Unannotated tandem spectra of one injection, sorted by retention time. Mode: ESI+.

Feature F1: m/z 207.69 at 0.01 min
85.81 18
94.90 8
104.64 13
110.72 21
121.18 68
121.90 14
123.01 74
126.27 15
133.34 22
134.77 32
136.21 11
136.94 66
138.06 29
145.88 37
147.26 10
147.94 69
150.11 16
151.63 51
159.85 19
161.68 10
163.13 14
164.27 16
166.08 34
166.85 16
178.99 18
180.08 56
180.98 17
184.62 88
188.98 67
190.06 47
192.12 9
193.20 68
195.94 11
202.75 30
204.36 53
207.68 100

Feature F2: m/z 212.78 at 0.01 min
78.60 4
82.71 77
84.76 7
94.88 5
96.17 3
98.83 8
104.81 3
106.94 9
109.11 7
116.75 7
119.08 22
120.79 37
125.90 20
128.02 17
128.86 27
139.08 8
139.74 3
143.10 14
155.23 11
156.86 18
162.87 88
167.30 24
168.62 16
170.85 12
175.01 4
176.60 18
177.31 15
184.96 47
190.97 6
195.01 100
202.95 24
209.57 28
212.86 4

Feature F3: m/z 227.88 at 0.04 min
69.94 10
70.84 8
84.94 7
87.86 6
95.02 15
100.20 4
101.68 5
107.08 4
112.85 7
116.00 17
130.24 22
135.12 7
140.00 9
144.80 4
154.36 2
156.01 29
157.77 7
159.72 3
167.04 8
169.77 4
172.02 27
177.19 11
184.27 9
186.83 100
188.04 5
191.96 20
198.27 3
199.85 2
202.68 4
204.58 49
207.66 21
210.01 37
210.86 18
222.43 13
225.18 13
226.00 5

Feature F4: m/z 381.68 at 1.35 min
128.63 9
177.10 10
203.13 25
212.41 8
216.00 22
232.65 12
250.41 10
278.68 15
280.85 20
294.95 13
298.38 21
299.52 24
302.86 38
305.07 9
308.72 22
312.31 17
315.91 45
322.03 39
331.68 8
341.01 17
342.40 24
343.09 14
346.31 23
349.46 45
358.99 8
360.09 13
361.19 38
363.22 22
365.67 48
369.92 18
370.75 10
372.10 100
373.07 48
376.34 28
378.00 20
381.64 48

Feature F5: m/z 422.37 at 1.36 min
292.81 11
298.80 10
310.28 13
320.40 20
332.99 11
334.52 100
340.94 29
341.74 8
342.67 9
344.91 12
349.72 18
362.60 8
364.29 8
371.27 8
376.00 18
377.04 30
377.88 10
379.00 10
380.11 11
381.15 9
385.29 7
391.61 7
394.09 61
397.20 9
398.78 15
401.13 9
404.08 19
406.67 9
410.41 19
411.42 15
412.47 68
413.41 14
415.98 8
417.96 12
419.68 13

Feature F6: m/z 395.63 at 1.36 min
176.99 15
202.78 12
203.80 12
215.00 13
228.55 18
247.51 9
258.90 28
271.10 13
288.59 33
301.14 10
306.72 14
318.55 12
324.15 11
338.11 19
339.01 13
340.82 18
342.10 11
343.26 15
359.84 19
365.42 30
366.58 100
368.22 9
372.29 62
373.20 11
375.78 16
377.49 28
383.74 48
385.54 20
386.47 19
387.21 25
388.87 32
390.02 68
390.89 26
392.18 13
392.97 35

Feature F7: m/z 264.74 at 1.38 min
115.83 1
119.94 1
165.94 4
173.76 1
176.04 1
176.67 11
182.83 3
183.84 3
188.90 5
201.00 2
203.84 1
204.94 1
218.27 2
218.88 7
227.41 1
228.13 1
232.78 1
234.58 1
235.99 2
236.88 4
241.59 100
242.56 3
243.20 2
246.37 11
246.98 25
249.72 2
252.80 4
254.88 9
255.67 11
256.75 1
257.87 2
258.54 3
259.36 6
261.08 3
262.11 1
264.57 11

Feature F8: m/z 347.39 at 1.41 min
216.05 1
241.06 1
244.08 16
245.09 3
255.10 4
257.05 4
257.99 2
269.10 6
270.05 10
271.04 2
279.09 8
280.09 1
285.14 3
288.06 100
289.05 9
295.99 3
300.97 2
308.31 2
314.00 26
315.08 3
317.14 24
318.33 3
323.58 2
329.00 5
331.97 13
333.10 2
337.26 1
338.00 2
341.55 2

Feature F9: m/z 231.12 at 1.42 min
83.82 17
85.92 14
93.86 8
109.90 7
125.91 21
127.95 9
129.91 31
146.75 12
153.91 7
164.78 5
168.76 9
171.96 39
172.88 9
174.99 14
176.78 10
184.79 15
186.72 11
189.09 11
194.25 5
195.64 5
196.25 25
198.98 8
200.43 6
202.76 100
207.69 22
208.64 5
210.59 11
212.80 29
218.10 14
218.93 19
219.93 18
220.66 96
221.70 6
225.68 31
228.10 9
228.96 5

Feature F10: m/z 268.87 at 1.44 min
135.92 3
137.01 2
155.96 7
164.99 2
208.62 10
209.71 3
210.76 8
222.14 2
223.09 2
224.59 3
228.43 3
233.01 3
233.87 4
236.99 31
239.44 3
240.86 4
245.63 100
246.48 4
247.38 3
248.79 12
250.17 3
251.04 26
252.91 2
253.71 3
254.44 34
255.23 3
256.79 27
257.52 2
258.79 8
259.96 14
261.10 6
262.57 9
263.55 30
265.49 7
266.27 2
268.52 16

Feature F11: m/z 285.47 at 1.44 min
153.92 18
173.11 28
198.99 38
199.99 19
224.27 17
225.27 18
226.87 18
239.00 22
240.63 18
241.24 18
242.95 23
244.53 22
249.10 19
250.00 21
251.15 32
252.20 21
254.20 34
255.25 29
256.86 74
257.69 56
261.58 97
262.94 77
263.94 23
267.14 100
268.09 88
269.15 54
270.04 20
270.67 31
271.49 23
273.48 25
274.52 98
275.41 74
276.30 83
278.92 55
279.72 51
285.39 19

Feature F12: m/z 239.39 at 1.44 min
81.85 2
83.80 100
160.88 1
204.09 2
213.44 1
215.03 1
215.72 9
216.72 1
221.04 12
229.77 2
232.79 2
233.53 14
234.57 2

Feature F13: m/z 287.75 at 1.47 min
111.86 27
157.93 22
174.99 54
198.91 20
209.07 16
214.95 14
226.30 14
228.06 16
228.99 17
234.81 13
242.08 14
245.95 19
249.90 13
252.03 14
253.09 19
255.13 35
256.17 93
258.69 47
259.79 35
262.88 19
264.09 19
265.19 19
266.15 13
269.23 85
270.07 100
271.07 84
272.21 14
273.24 28
274.55 27
275.68 21
276.63 14
277.37 22
279.09 28
281.47 49
282.49 56
287.76 28

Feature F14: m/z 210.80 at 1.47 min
80.73 3
125.06 2
142.83 4
147.65 3
150.11 7
154.61 4
156.91 5
160.34 6
160.99 5
162.70 4
167.11 2
170.52 4
172.82 21
174.86 12
181.33 11
182.07 34
182.90 18
185.88 6
186.72 13
187.61 35
192.90 69
194.40 29
196.43 13
198.96 29
200.66 23
201.45 5
202.21 9
203.00 3
205.60 29
206.38 6
207.70 4
210.76 100

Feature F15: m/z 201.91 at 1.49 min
59.73 37
71.96 1
73.82 1
85.84 2
96.78 25
99.92 4
114.88 3
129.02 1
141.24 2
142.14 36
142.86 100
155.89 11
157.16 1
158.01 2
159.63 1
160.61 2
164.42 2
169.94 4
173.37 5
173.97 9
177.83 1
178.81 3
183.91 15
184.90 5
189.69 11
190.46 4
191.77 9
193.08 4
194.15 3
198.83 2
201.89 6

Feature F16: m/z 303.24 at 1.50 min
96.85 21
101.75 39
129.98 65
131.91 16
133.00 5
143.99 7
145.77 6
147.95 100
180.03 5
198.03 18
198.73 12
199.87 5
215.96 28
222.54 5
223.66 8
224.67 4
225.81 10
243.30 6
244.15 43
257.20 25
260.23 5
261.46 4
266.99 5
271.03 4
275.29 4
278.28 4
279.74 30
281.74 5
284.96 22
288.09 48
289.12 7
291.01 10
293.85 14
296.08 8
297.48 8
299.70 4

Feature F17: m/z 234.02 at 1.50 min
85.76 9
92.87 9
109.96 8
127.99 14
129.03 9
140.07 9
150.09 14
164.54 9
172.03 100
174.02 36
177.91 11
188.06 25
188.97 14
189.98 21
191.95 11
196.06 50
197.96 12
202.14 30
203.91 6
205.77 35
207.48 6
210.80 25
211.60 34
214.00 9
215.93 99
216.92 34
219.13 35
219.81 11
220.85 12
222.38 11
223.53 41
225.17 73
228.13 12
228.88 21
230.56 7
231.16 18

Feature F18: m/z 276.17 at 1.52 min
164.66 9
182.04 37
186.95 11
215.14 13
216.30 32
217.20 15
218.77 58
219.80 16
226.72 12
228.61 16
229.91 17
232.17 23
233.30 17
239.70 14
240.74 9
244.14 27
247.70 73
249.48 20
250.31 8
252.17 21
252.82 79
253.91 21
257.16 9
257.95 100
259.00 16
260.38 21
261.73 46
263.50 17
265.71 13
266.68 16
267.33 29
267.96 22
269.53 36
270.75 78
273.91 8
274.55 10

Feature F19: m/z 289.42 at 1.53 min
114.00 5
115.06 6
158.02 6
174.97 41
186.15 6
218.14 6
221.09 8
229.02 15
230.04 58
230.95 7
243.59 5
255.08 11
257.07 13
260.21 11
261.08 11
262.24 6
264.76 8
265.67 100
266.62 15
269.02 7
270.50 9
271.13 40
272.07 26
273.42 14
274.09 52
275.01 19
277.20 11
278.36 6
279.71 11
280.80 12
281.95 6
282.65 25
283.46 64
284.72 7
286.19 8
289.64 6

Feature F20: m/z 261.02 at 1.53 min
85.80 20
128.99 3
129.95 6
131.87 23
143.95 2
147.20 7
147.92 66
149.87 3
161.99 2
200.96 2
214.90 4
216.95 2
218.57 3
225.94 2
229.17 3
231.29 2
232.35 4
232.96 6
234.59 3
237.66 100
238.48 2
243.00 22
244.06 12
244.95 2
245.76 3
246.86 4
248.85 3
249.70 2
250.57 3
251.66 7
253.51 2
254.17 3
254.81 4
255.48 16
257.25 2
260.65 9

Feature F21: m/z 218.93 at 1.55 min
87.73 49
97.87 6
116.04 36
116.95 6
124.96 14
128.88 26
142.03 7
142.76 56
146.66 66
154.93 35
158.77 43
160.17 4
160.83 12
162.99 6
170.56 13
172.13 5
172.76 90
176.60 100
182.75 17
188.30 8
188.93 12
190.73 23
192.61 10
193.88 7
194.67 8
195.79 10
200.27 12
200.96 51
202.09 10
204.71 7
208.68 42
209.99 8
212.98 21
213.77 42
215.10 4
218.59 93

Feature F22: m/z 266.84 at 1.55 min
120.02 4
149.92 1
162.91 1
165.94 2
178.73 3
188.88 1
190.94 1
206.19 1
207.09 2
208.61 12
220.89 2
222.59 2
224.75 3
228.79 1
230.83 2
234.93 28
238.66 3
243.59 100
246.61 6
248.28 6
248.89 41
250.36 2
251.69 8
252.59 32
253.55 2
254.70 4
255.43 2
256.69 6
257.80 10
258.73 2
260.78 3
261.58 15
263.05 3
263.85 4
266.47 11

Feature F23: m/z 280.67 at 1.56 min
120.00 40
136.01 16
137.00 21
160.88 15
201.07 24
216.17 24
217.75 16
218.71 39
219.91 45
220.68 54
234.07 25
237.72 22
238.69 16
244.64 19
249.70 15
251.13 18
252.03 26
253.05 35
254.64 38
255.46 27
257.58 81
259.05 36
260.56 16
262.05 68
262.90 100
265.34 37
266.11 40
266.79 27
268.81 19
270.83 45
271.50 42
272.16 18
274.76 66
275.59 86
277.68 16
280.84 31

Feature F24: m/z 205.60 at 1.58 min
127.76 3
145.90 2
176.89 6
180.80 3
181.98 1
182.87 8
194.23 2
194.84 9
195.83 4
198.78 1
199.99 12
200.77 100
203.89 1
205.76 2

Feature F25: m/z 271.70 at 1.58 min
156.97 13
175.04 34
201.08 11
211.14 15
211.98 29
212.98 31
213.75 8
227.16 42
228.07 26
229.37 36
230.61 15
232.87 11
236.77 8
239.24 19
240.16 27
241.53 10
242.84 23
243.77 22
247.42 47
248.66 100
249.60 23
250.36 11
252.86 19
254.12 94
255.21 28
256.73 38
257.70 31
259.15 14
261.59 12
262.38 40
263.11 19
264.19 12
265.20 11
266.23 54
266.87 13
271.48 10

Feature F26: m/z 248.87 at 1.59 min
188.92 16
206.61 1
218.91 1
220.88 1
225.08 8
225.70 100
231.06 2
233.79 1
234.68 7
241.94 1
243.22 25
248.83 3

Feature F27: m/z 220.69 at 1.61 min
87.80 78
115.99 75
129.86 14
144.07 16
144.84 35
146.79 19
147.47 12
148.84 32
156.98 26
160.02 18
160.84 23
161.71 16
162.77 16
164.81 18
172.84 23
174.05 82
174.71 65
178.63 53
184.06 21
184.84 31
192.83 37
194.62 15
197.49 40
202.08 52
203.02 65
206.19 29
206.85 29
210.17 15
210.83 100
211.69 22
212.40 37
213.20 22
215.19 37
215.84 37
218.74 70
220.53 82

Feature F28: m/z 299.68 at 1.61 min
136.81 28
202.32 19
221.69 100
223.59 93
237.99 34
238.96 48
239.86 51
241.29 69
248.07 15
254.47 18
255.11 24
256.52 37
257.56 16
258.62 15
262.11 16
267.01 15
268.05 37
269.15 24
275.58 18
276.81 58
278.14 20
281.03 46
282.08 24
284.63 31
285.94 16
286.57 14
287.61 15
288.53 22
289.36 20
290.26 68
291.42 13
292.97 13
293.69 17
294.65 16
296.18 25
299.73 33

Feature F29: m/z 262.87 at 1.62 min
115.82 16
119.84 5
146.51 4
150.01 3
170.75 4
172.80 8
185.02 3
186.98 4
188.78 13
190.65 5
202.31 4
202.99 8
204.87 3
216.88 14
220.89 4
226.84 6
231.07 8
232.75 4
234.83 24
235.76 11
236.77 6
239.64 100
241.37 4
244.91 34
247.42 4
248.11 12
248.76 22
250.82 7
252.65 12
253.85 20
254.78 5
257.28 29
258.67 8
259.41 9
260.18 4
262.75 10

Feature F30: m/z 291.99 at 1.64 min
158.96 7
160.05 8
161.94 6
197.87 6
233.72 6
241.68 7
247.65 28
250.77 7
253.68 5
260.03 9
263.77 6
264.79 6
265.58 10
266.68 10
267.63 17
268.68 100
269.55 9
272.05 5
273.92 32
276.40 15
277.49 9
279.24 9
280.12 18
281.46 6
282.87 36
283.87 17
285.19 12
286.64 30
287.95 9
289.39 9

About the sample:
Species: Okeania plumata
Mass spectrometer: LTQ Advantage Max spectrometer
Study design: Cyanobacterial samples of Okeania plumata analysed by LC-MS/MS for molecular networking on GNPS. The runs appear to be separate collections or isolates with no designed treatment comparison.
This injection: material: cyanobacteria; method: LTQ Advantage Max
Title: Cyanobacteria, Okeania plumata
